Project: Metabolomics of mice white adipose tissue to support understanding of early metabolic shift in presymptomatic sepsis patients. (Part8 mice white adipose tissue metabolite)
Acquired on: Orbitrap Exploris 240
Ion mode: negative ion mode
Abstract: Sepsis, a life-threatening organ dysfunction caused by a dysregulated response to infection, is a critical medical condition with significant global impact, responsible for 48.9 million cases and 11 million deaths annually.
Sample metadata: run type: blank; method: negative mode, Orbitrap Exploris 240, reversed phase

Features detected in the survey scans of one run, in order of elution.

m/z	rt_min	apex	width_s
144.962	7.56	3.1e4	3
389.948	7.57	3.4e4	14
84.991	7.57	3.1e4	59
417.213	7.58	7.3e4	4
345.155	7.59	1.1e5	3
152.035	7.59	7.9e4	3
287.150	7.59	6.4e4	3
208.061	7.59	3.2e4	3
159.103	7.61	3.0e4	3
579.808	7.61	2.3e4	11
616.768	7.62	3.3e4	14
395.892	7.62	3.1e4	15
103.977	7.62	2.5e4	19
582.880	7.62	2.3e4	13
403.953	7.63	5.1e4	9
494.816	7.63	2.7e4	24
452.849	7.63	2.4e4	15
283.155	7.63	2.4e4	5
399.977	7.64	1.0e5	13
221.082	7.64	7.1e4	3
556.817	7.64	2.6e4	19
477.778	7.64	2.5e4	21
239.129	7.64	2.5e4	12
316.948	7.66	1.1e5	88
174.951	7.66	2.6e4	59
325.166	7.67	3.8e4	4
141.913	7.67	2.6e4	11
413.191	7.68	6.5e4	3
386.860	7.68	3.0e4	44
391.907	7.68	2.6e4	4
384.861	7.69	7.3e4	106
241.145	7.69	3.0e4	7
514.893	7.69	2.9e4	18
505.049	7.69	2.9e4	5
373.045	7.70	5.2e4	7
598.854	7.70	5.1e4	32
318.872	7.70	3.3e4	20
269.139	7.70	2.7e4	9
163.978	7.70	2.3e4	6
312.172	7.71	3.0e4	13
433.104	7.72	6.6e4	3
511.818	7.72	3.2e4	28
87.009	7.72	3.1e4	28
223.028	7.73	1.1e5	3
173.118	7.73	8.0e4	5
481.963	7.73	6.4e4	3
289.895	7.73	3.0e4	6
576.862	7.73	2.9e4	30
224.909	7.73	2.4e4	11
457.983	7.74	5.1e4	5
227.129	7.74	4.3e4	4
368.977	7.74	4.0e4	5
507.876	7.74	3.8e4	67
489.973	7.74	3.5e4	11
414.851	7.74	3.2e4	25
344.864	7.74	3.1e4	42
422.230	7.74	2.5e4	5
221.842	7.74	2.5e4	11
630.764	7.74	2.5e4	27
293.177	7.74	2.4e4	24
225.890	7.74	2.3e4	5
348.220	7.75	5.8e4	3
622.707	7.75	5.6e4	75
442.167	7.75	4.2e4	22
141.913	7.75	3.7e4	6
398.887	7.75	3.5e4	45
517.779	7.75	3.2e4	82
470.198	7.75	3.0e4	13
175.962	7.75	3.0e4	13
416.207	7.77	1.1e5	3
127.942	7.77	5.1e4	16
142.929	7.77	2.9e4	9
284.878	7.77	2.8e4	22
87.925	7.77	2.4e4	7
102.934	7.78	6.9e4	16
327.164	7.78	4.7e4	4
174.951	7.78	3.6e4	39
231.871	7.78	3.4e4	9
253.144	7.79	8.3e4	3
305.870	7.79	2.9e4	28
464.880	7.79	2.6e4	22
449.952	7.80	1.1e5	3
263.866	7.80	4.4e4	10
522.776	7.80	3.9e4	10
338.873	7.80	2.9e4	30
394.818	7.80	2.8e4	7
203.074	7.80	2.7e4	4
301.166	7.81	3.7e4	7
608.736	7.81	3.3e4	18
266.896	7.81	2.4e4	5
406.862	7.81	2.3e4	7
686.752	7.82	8.9e4	80
173.118	7.82	5.8e4	3
388.928	7.82	5.0e4	3
325.907	7.82	3.8e4	19
402.851	7.82	3.7e4	7
186.934	7.82	3.4e4	28
408.842	7.82	2.9e4	20
204.897	7.82	2.8e4	11
417.850	7.82	2.6e4	37
